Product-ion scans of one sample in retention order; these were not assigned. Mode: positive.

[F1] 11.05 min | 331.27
313.1244 [100]
257.2008 [89]
251.1902 [36]
275.2323 [35]
314.1589 [35]
283.1915 [20]
285.1171 [16]
258.1850 [12]
286.1176 [11]
287.1022 [10]
239.2963 [9]
168.9944 [9]
146.0859 [9]
300.2887 [8]
295.1458 [8]
111.9915 [6]
303.1686 [6]
271.0900 [5]
259.0520 [5]
289.1577 [4]
141.0011 [4]
158.1730 [4]

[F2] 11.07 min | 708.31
690.2338 [100]
664.2864 [23]
672.2874 [17]
690.9946 [15]
662.0311 [9]
645.8400 [8]
646.4404 [7]
627.4436 [7]
698.4583 [7]
665.2576 [7]
699.0374 [6]
610.0514 [5]
655.1771 [5]
689.2924 [5]
687.3273 [4]
628.2022 [4]
663.2797 [4]
688.3692 [4]
418.1017 [4]
370.2267 [4]
261.1313 [4]
577.3050 [4]

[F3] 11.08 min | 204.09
185.9924 [100]
125.8922 [47]
167.9453 [32]
138.0236 [9]
143.9754 [7]
176.1644 [7]
161.9529 [5]
160.1474 [5]
187.1117 [4]
158.1484 [2]
83.9452 [2]
172.0024 [1]
175.0216 [1]
188.9766 [1]
142.9023 [1]

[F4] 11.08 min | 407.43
389.0659 [100]
390.1622 [48]
371.2648 [23]
363.0719 [12]
372.1404 [12]
362.1423 [12]
361.1595 [11]
364.1975 [7]
377.2935 [6]
378.9906 [6]
330.1964 [5]
343.1887 [5]
378.0469 [5]
344.2206 [4]
375.1532 [4]
347.3465 [4]
380.0786 [4]
233.9912 [3]
353.1187 [3]
376.1560 [3]
364.9996 [3]
370.2440 [3]

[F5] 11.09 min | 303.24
144.0400 [100]
285.0751 [35]
286.1569 [13]
101.9562 [5]
257.1571 [5]
258.1218 [3]
267.1982 [3]
259.1902 [3]
261.1736 [3]
275.0988 [2]
243.2064 [2]
215.1136 [2]
116.0333 [1]
205.0207 [1]
204.1168 [1]
273.0574 [1]

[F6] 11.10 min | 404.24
386.1223 [100]
360.1761 [24]
358.1573 [20]
264.1561 [14]
387.1441 [14]
359.1619 [9]
368.1081 [7]
236.0903 [7]
344.0782 [7]
220.1315 [6]
376.2592 [6]
372.0872 [5]
342.1580 [5]
368.9510 [4]
340.2161 [3]
210.2189 [2]
318.3234 [2]
265.1523 [2]
316.1607 [2]
361.1634 [2]
310.1469 [2]
284.2563 [2]

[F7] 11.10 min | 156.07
138.0015 [100]
113.8912 [79]
110.0540 [32]
138.9609 [11]
127.9579 [10]
95.8813 [8]
59.9520 [5]
111.0040 [4]
96.9431 [3]
113.0216 [3]
125.9182 [3]
85.9610 [2]
115.0183 [2]
83.9662 [1]
112.1459 [1]
120.9180 [1]

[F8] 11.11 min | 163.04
106.9637 [100]
132.9778 [60]
88.9079 [30]
135.0626 [14]
120.9779 [12]
145.0355 [11]
101.0656 [6]
105.1118 [4]
137.9766 [4]
119.8634 [4]

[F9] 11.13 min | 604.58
586.1586 [100]
587.1445 [62]
560.1230 [17]
568.4675 [12]
542.1934 [11]
561.1691 [9]
569.1761 [9]
543.2321 [7]
524.3079 [5]
558.1283 [5]
572.1611 [5]
582.7360 [5]
572.9879 [4]
476.2728 [4]
558.9713 [4]
440.3642 [4]
486.2311 [4]
545.6013 [4]
595.3536 [4]
275.0745 [3]
550.8788 [3]
490.7818 [3]

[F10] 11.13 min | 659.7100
641.2751 [100]
642.1663 [62]
616.3262 [25]
615.2720 [19]
623.2711 [15]
624.2767 [15]
614.0685 [10]
577.5838 [7]
586.2132 [6]
597.1970 [5]
627.1648 [5]
650.1453 [5]
579.2778 [5]
625.0879 [5]
650.8080 [5]
528.3498 [4]
571.2224 [4]
637.3972 [4]
643.3386 [4]
563.1777 [4]
532.1403 [4]
613.0329 [4]

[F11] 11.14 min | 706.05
688.1606 [100]
687.2219 [58]
670.1342 [22]
669.1842 [17]
661.1389 [16]
652.1030 [11]
644.1979 [10]
688.9583 [9]
662.0452 [9]
696.4418 [8]
660.1425 [7]
560.3822 [7]
689.5925 [5]
633.2453 [5]
555.1819 [5]
671.1292 [5]
606.2507 [4]
653.1523 [4]
549.3544 [4]
696.9482 [4]
624.1333 [4]
659.6111 [4]

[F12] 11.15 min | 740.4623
723.1347 [100]
722.2244 [37]
704.2311 [8]
705.1769 [5]
441.1335 [5]
696.8934 [5]
678.9484 [4]
696.3405 [4]
686.2773 [3]
678.2014 [3]
635.2582 [3]
681.2708 [3]
731.6066 [3]
308.9170 [3]
708.3856 [2]
679.4938 [2]
353.0097 [2]
264.9702 [2]
698.4150 [2]
700.4022 [2]
311.0152 [2]
399.0502 [1]

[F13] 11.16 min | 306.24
166.1083 [100]
288.1205 [23]
289.0060 [7]
260.1546 [3]
124.1128 [3]
261.2088 [3]
270.1615 [2]
262.2248 [2]
246.0986 [1]
264.0044 [1]
152.0821 [1]
238.2585 [1]
167.1844 [1]
138.1034 [1]

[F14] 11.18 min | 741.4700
724.2260 [100]
723.0917 [93]
697.3400 [16]
705.2034 [10]
706.3331 [9]
679.2427 [8]
696.1505 [7]
662.2871 [6]
680.3347 [5]
635.2461 [5]
398.1649 [4]
733.4822 [4]
353.2043 [3]
691.2298 [3]
708.8231 [3]
265.1289 [3]
571.2855 [3]
566.9210 [3]
713.3246 [3]
732.3936 [3]
710.0956 [3]
441.3885 [2]

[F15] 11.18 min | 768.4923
750.2093 [100]
723.2357 [51]
751.2763 [29]
724.3469 [23]
733.2916 [12]
732.2916 [10]
668.3954 [9]
353.1226 [9]
714.4062 [9]
688.0413 [8]
759.8400 [8]
759.1825 [7]
722.6694 [7]
736.2165 [7]
523.1207 [6]
221.2015 [5]
623.5153 [4]
617.1768 [3]
640.7415 [3]
517.5771 [3]
383.1567 [3]
700.7565 [3]

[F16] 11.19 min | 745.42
745.4221 [100]
727.2429 [24]
728.2175 [11]
709.1541 [6]
701.2042 [6]
736.0037 [5]
726.5093 [3]
692.1813 [3]
723.4344 [2]
717.3362 [2]
701.7209 [2]
700.2971 [2]
646.0637 [2]
704.6938 [1]
665.3672 [1]
702.3559 [1]
691.3056 [1]
441.1838 [1]
640.6793 [1]
518.8538 [1]
710.1309 [1]
663.1383 [1]

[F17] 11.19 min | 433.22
415.1549 [100]
374.1753 [74]
414.2993 [31]
416.1660 [27]
397.1607 [20]
387.0147 [20]
245.1491 [18]
389.1327 [9]
424.2990 [9]
388.1724 [9]
371.1675 [7]
372.3116 [6]
390.1235 [6]
359.1533 [5]
369.3145 [5]
401.0805 [5]
423.6785 [5]
398.2978 [4]
317.1424 [4]
379.1129 [4]
346.1790 [3]
396.3494 [3]

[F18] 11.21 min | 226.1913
209.0393 [100]
185.1470 [70]
167.0687 [51]
210.0708 [49]
168.0829 [25]
181.0525 [15]
184.0341 [14]
166.1579 [10]
190.9962 [10]
113.0100 [10]
199.1623 [10]
195.0523 [10]
86.0023 [7]
153.0038 [6]
138.1775 [6]
171.0662 [5]
71.9576 [5]
126.0678 [4]
212.1429 [4]
176.8959 [4]
169.0460 [3]
141.0108 [3]

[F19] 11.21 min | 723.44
705.0964 [100]
679.1293 [27]
706.0101 [22]
687.1857 [21]
661.2413 [10]
663.9830 [9]
688.0875 [9]
596.3488 [7]
700.2067 [6]
461.3494 [6]
691.3179 [6]
711.4554 [5]
651.3580 [5]
633.4434 [5]
680.5273 [5]
706.5370 [5]
668.9485 [4]
670.5709 [4]
265.1345 [4]
613.4528 [4]
617.4417 [4]
423.4821 [4]

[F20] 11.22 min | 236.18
167.9909 [100]
166.0287 [73]
208.1242 [56]
218.0293 [53]
167.0536 [32]
219.0378 [21]
111.8549 [14]
194.2275 [14]
180.0561 [12]
189.9677 [9]
191.0608 [9]
192.0372 [6]
112.9414 [5]
204.1228 [4]
137.9712 [3]
177.2201 [3]
175.9599 [2]
124.9249 [2]
209.1373 [2]
151.1034 [2]
192.7876 [2]
201.2266 [2]

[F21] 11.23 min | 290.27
272.0658 [100]
273.0600 [27]
244.2327 [18]
246.0882 [17]
262.0771 [14]
97.0785 [13]
247.1436 [8]
248.0279 [7]
245.1542 [7]
263.2308 [5]
234.1211 [5]
275.1559 [4]
257.8854 [4]
232.1074 [4]
167.9636 [4]
274.0363 [4]
207.0099 [4]
230.1395 [4]
82.9339 [4]
220.1371 [3]
216.2285 [3]
231.1148 [3]

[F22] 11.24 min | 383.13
365.0320 [100]
337.0754 [17]
347.0617 [15]
364.1280 [12]
339.1523 [7]
366.2063 [7]
323.2047 [5]
355.0458 [5]
320.3047 [5]
329.1328 [5]
319.2189 [4]
321.1919 [4]
281.1323 [4]
351.0176 [4]
346.2215 [3]
338.3141 [3]
284.9116 [3]
302.8872 [3]
337.8050 [2]
256.0490 [2]
336.1733 [2]
321.7807 [2]

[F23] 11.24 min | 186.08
168.0306 [100]
144.0406 [27]
125.8647 [23]
137.9582 [9]
127.1062 [7]
168.8848 [6]
158.0617 [5]
130.0826 [5]
141.9652 [4]
59.9954 [3]
95.9949 [2]
149.9675 [2]
144.9400 [2]
142.9476 [2]
113.9152 [2]
153.9863 [1]
116.0676 [1]
128.0192 [1]
108.9461 [1]
171.0715 [1]

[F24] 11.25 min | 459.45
441.1050 [100]
442.2520 [81]
325.2117 [15]
423.0873 [15]
415.0760 [12]
414.1184 [10]
423.9791 [8]
370.2309 [8]
397.2334 [7]
443.2079 [6]
428.1367 [6]
400.1909 [5]
449.7867 [5]
427.3521 [5]
450.6681 [5]
398.3181 [5]
413.1303 [4]
408.9492 [4]
416.1960 [4]
417.0893 [3]
426.8310 [3]
186.9684 [3]

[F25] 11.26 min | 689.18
671.1815 [100]
670.2277 [61]
653.2601 [24]
644.3018 [19]
645.1656 [17]
671.8457 [16]
679.3641 [14]
680.0651 [13]
626.3405 [11]
652.1829 [10]
667.0012 [8]
657.0195 [8]
625.0994 [7]
624.1259 [6]
607.2846 [6]
609.2274 [5]
627.2456 [5]
591.4009 [5]
634.4533 [4]
400.4853 [4]
654.1188 [4]
629.9908 [4]

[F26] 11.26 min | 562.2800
544.2362 [100]
545.1246 [28]
543.2828 [27]
329.1455 [22]
526.0750 [14]
526.9252 [8]
518.1304 [8]
339.0819 [7]
517.2117 [7]
516.3281 [5]
552.5683 [4]
311.2469 [4]
500.3292 [4]
502.3121 [3]
535.0248 [3]
501.3874 [3]
519.2943 [3]
416.2461 [3]
521.3929 [3]
545.8903 [3]
267.2065 [3]
170.0748 [3]

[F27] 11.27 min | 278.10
260.0887 [100]
232.1014 [49]
259.1305 [13]
261.0008 [11]
234.2594 [8]
233.0620 [7]
235.2451 [6]
242.1194 [5]
236.1588 [4]
250.1488 [4]
204.0903 [4]
248.1796 [3]
249.1806 [2]
246.2238 [2]
195.0680 [2]
217.1505 [2]
192.1132 [2]
202.0771 [2]
222.1528 [2]
216.0870 [2]
178.0184 [2]
218.0748 [2]

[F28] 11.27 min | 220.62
202.0394 [100]
203.0579 [98]
193.0765 [26]
177.0533 [24]
192.2208 [21]
178.0866 [19]
174.0976 [14]
179.0689 [13]
161.0348 [11]
174.9459 [9]
160.0921 [9]
162.0765 [8]
151.1159 [8]
165.0244 [8]
203.9546 [7]
176.2207 [6]
138.0970 [5]
157.1054 [5]
162.9686 [5]
153.1440 [5]
137.0660 [4]
133.1390 [4]

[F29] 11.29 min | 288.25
127.9705 [100]
129.0271 [40]
270.1065 [30]
245.1658 [17]
242.0974 [11]
205.1530 [10]
271.1599 [10]
244.1746 [7]
260.1418 [5]
228.1201 [4]
243.1329 [3]
85.9757 [3]
252.2008 [3]
253.2107 [2]
256.1058 [2]
233.1646 [2]
246.1507 [2]
210.2435 [2]
272.2214 [2]
216.1426 [2]
177.1562 [1]
260.9615 [1]

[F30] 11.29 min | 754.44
736.2371 [100]
737.1546 [80]
710.2803 [28]
745.1671 [19]
718.2538 [12]
719.0502 [12]
309.0811 [10]
695.1778 [9]
674.9551 [8]
735.5487 [7]
691.1874 [7]
716.1680 [7]
411.2296 [6]
665.8273 [6]
664.2948 [6]
722.3538 [6]
646.9828 [6]
721.8497 [5]
682.2438 [5]
608.2909 [5]
441.3740 [4]
663.2227 [4]

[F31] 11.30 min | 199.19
180.9674 [100]
157.8852 [19]
171.0182 [17]
163.0350 [16]
152.9828 [16]
182.0641 [11]
156.9536 [9]
121.0324 [9]
135.1243 [7]
125.0113 [7]
111.9691 [7]
143.0882 [6]
82.9556 [6]
155.0822 [5]
98.0511 [5]
139.0271 [4]
140.1082 [4]
167.1023 [4]
122.0629 [4]
108.0309 [4]
98.9785 [4]
111.0163 [4]

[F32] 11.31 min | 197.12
179.0400 [100]
135.0011 [54]
161.0610 [11]
151.0078 [5]
155.0804 [5]
107.0028 [4]
169.0209 [4]
133.1037 [4]
137.0273 [3]
123.0464 [2]
108.9899 [2]
141.1238 [2]
120.9023 [2]
179.9760 [2]
178.0470 [1]
137.8914 [1]
152.1247 [1]
119.0777 [1]
165.0753 [1]

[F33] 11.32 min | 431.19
413.1423 [100]
414.0902 [26]
412.2218 [24]
395.1234 [17]
385.1600 [13]
387.3137 [12]
369.1919 [12]
386.0839 [9]
367.0511 [7]
399.1694 [6]
384.2997 [5]
368.1844 [5]
421.9945 [4]
349.3400 [4]
394.4074 [4]
313.3299 [4]
403.2174 [4]
357.2933 [4]
371.2401 [4]
301.1097 [4]
396.2953 [4]
400.0337 [4]

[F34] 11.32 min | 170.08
152.0004 [100]
127.9341 [48]
142.1288 [18]
110.0230 [14]
123.8615 [9]
110.9683 [9]
153.0467 [6]
124.9698 [5]
125.9384 [4]
137.9809 [3]
135.0698 [2]
154.0552 [2]
140.0666 [1]
81.9635 [1]

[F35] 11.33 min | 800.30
782.1227 [100]
756.0830 [16]
764.0312 [9]
768.7352 [7]
780.7265 [7]
777.9963 [6]
738.3103 [5]
781.2787 [5]
705.7586 [5]
783.3800 [5]
746.1558 [5]
475.3056 [5]
761.4947 [4]
763.4552 [4]
777.0881 [4]
782.7922 [4]
654.1748 [4]
701.3453 [3]
764.9402 [3]
612.0468 [3]
670.2335 [3]
751.7687 [3]

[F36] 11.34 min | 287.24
127.9703 [100]
269.0861 [60]
241.0331 [15]
259.0125 [11]
270.0301 [9]
251.0061 [7]
245.0519 [7]
228.1596 [6]
242.0032 [6]
243.0569 [5]
259.9940 [4]
227.0104 [4]
85.9702 [3]
243.9311 [2]
229.9347 [2]
224.9770 [2]
255.1171 [2]
256.9604 [2]
231.0359 [2]
213.2014 [2]
203.1103 [2]
110.8412 [2]

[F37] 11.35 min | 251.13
233.0250 [100]
234.1453 [12]
205.0736 [11]
191.1727 [10]
232.1277 [10]
215.1235 [8]
222.9938 [7]
206.0829 [6]
177.0766 [5]
207.0018 [5]
208.9845 [4]
193.0513 [4]
181.0985 [4]
187.0969 [4]
219.0640 [3]
175.1805 [3]
179.0255 [3]
146.9842 [3]
221.1626 [2]
190.0582 [2]
150.9710 [2]
207.9924 [2]

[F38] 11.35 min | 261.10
218.9540 [100]
243.0047 [51]
215.1068 [12]
232.9754 [10]
242.1001 [7]
192.2132 [6]
218.1237 [6]
217.0413 [6]
201.0533 [6]
244.0504 [5]
232.1683 [4]
123.9523 [4]
161.1980 [3]
150.0538 [3]
225.1575 [3]
203.0341 [3]
138.0086 [3]
230.9436 [2]
205.0317 [2]
204.0562 [2]
228.9942 [2]
216.1039 [2]

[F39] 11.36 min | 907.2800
888.3532 [100]
889.0926 [85]
863.2309 [38]
897.7496 [29]
876.2313 [24]
862.2832 [23]
852.0453 [18]
705.1996 [18]
582.2073 [17]
872.1406 [16]
870.3099 [15]
796.0430 [15]
871.0950 [15]
632.3138 [14]
838.8430 [13]
841.1633 [13]
609.3144 [12]
693.2786 [12]
842.8384 [12]
747.4725 [11]
890.2840 [10]
708.1816 [9]

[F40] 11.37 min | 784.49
767.0876 [100]
766.0702 [53]
740.1169 [12]
722.5729 [11]
723.4032 [10]
774.7832 [9]
748.1964 [8]
767.7693 [7]
704.0682 [7]
722.0093 [7]
485.1117 [5]
752.1973 [5]
740.9389 [5]
738.1015 [4]
679.2628 [4]
550.9401 [4]
526.0186 [4]
743.8802 [4]
775.6929 [4]
730.1625 [3]
488.1577 [3]
441.3549 [3]

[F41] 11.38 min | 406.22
388.1833 [100]
216.1009 [39]
370.1333 [16]
389.0810 [15]
362.2792 [8]
360.2533 [8]
344.2061 [7]
352.1847 [5]
361.2174 [5]
378.1033 [5]
322.3104 [4]
308.1830 [4]
370.9736 [4]
376.4038 [4]
397.2585 [4]
326.2554 [3]
346.2640 [3]
363.1517 [3]
374.1340 [3]
387.3251 [3]
342.1985 [3]
318.1125 [3]

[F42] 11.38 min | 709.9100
691.2225 [100]
692.1779 [80]
700.2858 [14]
666.2717 [13]
677.1595 [13]
672.8062 [12]
674.4377 [10]
647.2081 [9]
673.5721 [8]
665.0812 [7]
604.4178 [7]
693.1501 [7]
667.1775 [7]
627.2838 [6]
648.2686 [6]
629.4014 [5]
655.0704 [5]
631.2285 [4]
465.2569 [4]
659.5516 [4]
322.1739 [4]
652.1318 [4]

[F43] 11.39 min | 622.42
604.1044 [100]
605.1279 [48]
586.1835 [21]
578.1691 [14]
587.1564 [13]
579.3540 [12]
560.2751 [11]
576.1304 [6]
591.7308 [6]
542.1579 [6]
612.9822 [5]
558.5017 [5]
561.2094 [4]
482.3548 [4]
521.8622 [4]
577.2007 [4]
590.0385 [4]
368.3173 [4]
300.1179 [4]
443.0573 [4]
584.2249 [3]
541.3131 [3]

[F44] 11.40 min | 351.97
292.8741 [100]
334.1233 [26]
333.0759 [18]
335.0891 [6]
306.1063 [6]
293.8718 [5]
305.1390 [3]
292.0892 [3]
307.0700 [3]
291.0803 [3]
308.2687 [3]
315.1136 [2]
277.9844 [2]
316.1021 [2]
324.2112 [2]
317.1783 [2]
213.9208 [1]
323.0165 [1]
289.2954 [1]
290.1209 [1]
288.0655 [1]
273.0893 [1]

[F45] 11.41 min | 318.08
166.9754 [100]
151.9371 [34]
178.9932 [26]
300.0386 [20]
299.1293 [6]
300.9706 [4]
272.0983 [3]
273.1513 [2]
271.2215 [2]
254.0635 [2]
258.2108 [2]
256.1894 [2]
290.0588 [2]
260.1910 [2]
286.0126 [1]
282.2298 [1]
283.0378 [1]

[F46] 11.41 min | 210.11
164.0641 [100]
192.0405 [32]
210.1064 [12]
182.0951 [5]
168.0680 [4]
149.9943 [4]
193.0187 [3]
138.1783 [2]
126.9984 [2]
195.0856 [2]
165.0095 [1]
150.9758 [1]
166.1372 [1]

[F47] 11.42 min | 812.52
794.1226 [100]
768.2339 [21]
795.0112 [16]
803.6744 [13]
696.6426 [11]
776.0053 [11]
750.4213 [10]
767.1007 [9]
588.7858 [9]
766.2264 [8]
795.5580 [8]
732.9530 [7]
777.2169 [7]
573.3090 [7]
570.0907 [7]
752.0878 [6]
551.0067 [6]
666.2416 [5]
707.5657 [5]
663.9952 [4]
585.7943 [4]
688.3064 [4]

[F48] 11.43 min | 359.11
341.0786 [100]
294.1766 [39]
340.1626 [33]
323.0804 [17]
313.0577 [15]
315.1647 [13]
295.1936 [12]
342.1419 [11]
314.3034 [9]
256.1278 [8]
277.0788 [8]
326.9741 [8]
299.1875 [8]
121.9677 [6]
312.3055 [6]
331.2636 [5]
272.2080 [4]
322.2341 [4]
255.1605 [4]
285.0814 [4]
298.2116 [4]
279.1267 [4]

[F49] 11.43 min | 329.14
311.0793 [100]
292.9702 [23]
265.0759 [13]
312.0842 [8]
285.0744 [7]
301.1537 [6]
283.0742 [6]
284.1613 [5]
267.1792 [3]
270.1839 [3]
302.1723 [3]
320.2181 [3]
269.0829 [3]
286.1876 [2]
240.2383 [2]
253.2229 [2]
310.3106 [2]
255.2135 [2]
275.2368 [2]
192.8732 [2]
297.1896 [1]
243.0042 [1]

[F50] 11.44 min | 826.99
808.2645 [100]
809.2338 [75]
782.3967 [29]
790.3026 [15]
804.5228 [12]
677.1627 [8]
783.0930 [7]
745.3115 [7]
773.3423 [7]
765.2390 [6]
807.4547 [6]
653.2943 [6]
800.3223 [6]
791.1589 [6]
760.1917 [5]
675.4774 [5]
764.0413 [5]
410.1366 [5]
772.3932 [5]
496.1310 [5]
805.0389 [5]
781.0267 [4]

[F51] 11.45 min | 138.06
95.9963 [100]
120.0699 [46]
110.0096 [26]
97.0271 [25]
69.0535 [12]
109.0542 [9]
94.9644 [8]
111.0176 [6]
121.0857 [6]
93.9929 [4]
81.9721 [4]
68.0456 [1]

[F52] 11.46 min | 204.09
185.9567 [100]
125.9218 [40]
167.9197 [29]
175.9411 [10]
138.0169 [10]
162.0327 [6]
187.0529 [4]
159.9683 [3]
143.8476 [2]
158.0702 [2]
171.9881 [1]

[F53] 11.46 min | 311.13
293.0667 [100]
265.1336 [19]
275.0800 [13]
294.1849 [6]
283.1469 [5]
267.1350 [5]
266.1064 [4]
247.1613 [3]
296.2710 [3]
251.1672 [3]
249.1265 [2]
269.2437 [2]
250.2723 [2]
279.2070 [2]
237.2313 [2]
245.1704 [2]
233.2488 [1]
302.1683 [1]
223.0864 [1]
283.9870 [1]
282.3150 [1]
289.2768 [1]

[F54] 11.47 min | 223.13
204.9992 [100]
176.9854 [21]
163.0758 [14]
181.0398 [10]
195.2139 [9]
166.1075 [7]
204.0407 [4]
149.0453 [4]
179.0199 [4]
206.0271 [4]
186.9639 [4]
178.0454 [3]
165.0018 [3]
164.1641 [3]
193.0491 [2]
161.1242 [2]
180.1361 [2]
167.0936 [2]
191.0032 [2]
137.1339 [2]
151.0481 [2]
147.1155 [1]

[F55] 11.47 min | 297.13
279.0801 [100]
261.1462 [15]
251.1746 [11]
264.9557 [9]
269.0683 [9]
252.1441 [9]
237.0808 [9]
279.9775 [8]
278.1902 [7]
255.0260 [5]
233.2758 [5]
253.1356 [5]
222.1848 [4]
250.2202 [3]
254.1852 [3]
238.1045 [2]
287.8360 [2]
225.1327 [2]
236.2045 [2]
229.2574 [2]
282.1319 [2]
208.9898 [2]

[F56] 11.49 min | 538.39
406.3973 [100]
520.3334 [86]
521.1309 [38]
484.4117 [23]
502.2179 [18]
494.2236 [10]
502.8042 [9]
466.2632 [9]
519.7400 [9]
388.4594 [8]
495.2214 [7]
503.3510 [6]
477.4844 [5]
530.3996 [5]
529.6303 [5]
528.9208 [5]
410.2091 [5]
402.3406 [5]
492.9991 [4]
440.1606 [4]
485.4118 [3]
492.3224 [3]

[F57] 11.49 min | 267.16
249.0701 [100]
221.0486 [14]
231.0464 [13]
223.2052 [9]
224.1316 [9]
239.1618 [8]
250.0261 [7]
206.9988 [6]
222.1375 [5]
193.1155 [5]
208.9643 [4]
211.1983 [4]
208.0742 [3]
183.0361 [3]
151.0638 [3]
205.1420 [3]
196.1361 [2]
225.1102 [2]
197.0720 [2]
205.9440 [2]
194.9730 [2]
213.2394 [2]

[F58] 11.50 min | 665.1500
647.0503 [100]
646.1957 [42]
628.9566 [19]
620.0455 [10]
656.0060 [8]
621.1765 [7]
603.3383 [6]
647.9034 [6]
628.1284 [6]
629.7229 [6]
593.2709 [5]
605.0888 [5]
633.2910 [5]
630.3497 [4]
632.1234 [4]
604.4021 [3]
619.1700 [3]
657.0190 [3]
611.0355 [2]
457.0448 [2]
576.2537 [2]
622.3359 [2]

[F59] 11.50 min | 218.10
200.0285 [100]
167.9068 [66]
185.9662 [26]
125.8929 [19]
201.0842 [16]
177.0504 [15]
190.1460 [12]
172.0606 [11]
176.1130 [8]
138.0039 [8]
181.9836 [8]
173.1979 [7]
162.0648 [7]
189.1496 [6]
174.0207 [5]
139.9510 [4]
159.0381 [4]
132.1187 [4]
147.0809 [3]
175.1764 [3]
148.1065 [3]
132.8246 [3]

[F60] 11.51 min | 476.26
458.1760 [100]
336.1848 [58]
459.0900 [32]
457.2154 [30]
432.2697 [20]
430.1651 [18]
342.2043 [17]
440.1857 [17]
292.1974 [15]
274.2555 [15]
416.4067 [13]
290.1219 [12]
337.1488 [10]
250.2542 [9]
232.1396 [9]
444.1512 [8]
308.2640 [8]
412.0749 [8]
431.0670 [8]
262.1595 [7]
318.1710 [7]
467.0198 [7]

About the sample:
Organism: Spheciospongia vesparium
Acquired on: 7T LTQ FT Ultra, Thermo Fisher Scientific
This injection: setting: near-shore hard bottom reef; method: reverse phase LC, positive ESI, FT-ICR; treatment: inhalant reef water; material: seawater dissolved organic matter extract
Dataset: MetaboLights MTBLS281 - GNPS Sponge exhalent seawater contains a unique chemical profile of dissolved organic matter
Tags: Coral reef sea water
MassIVE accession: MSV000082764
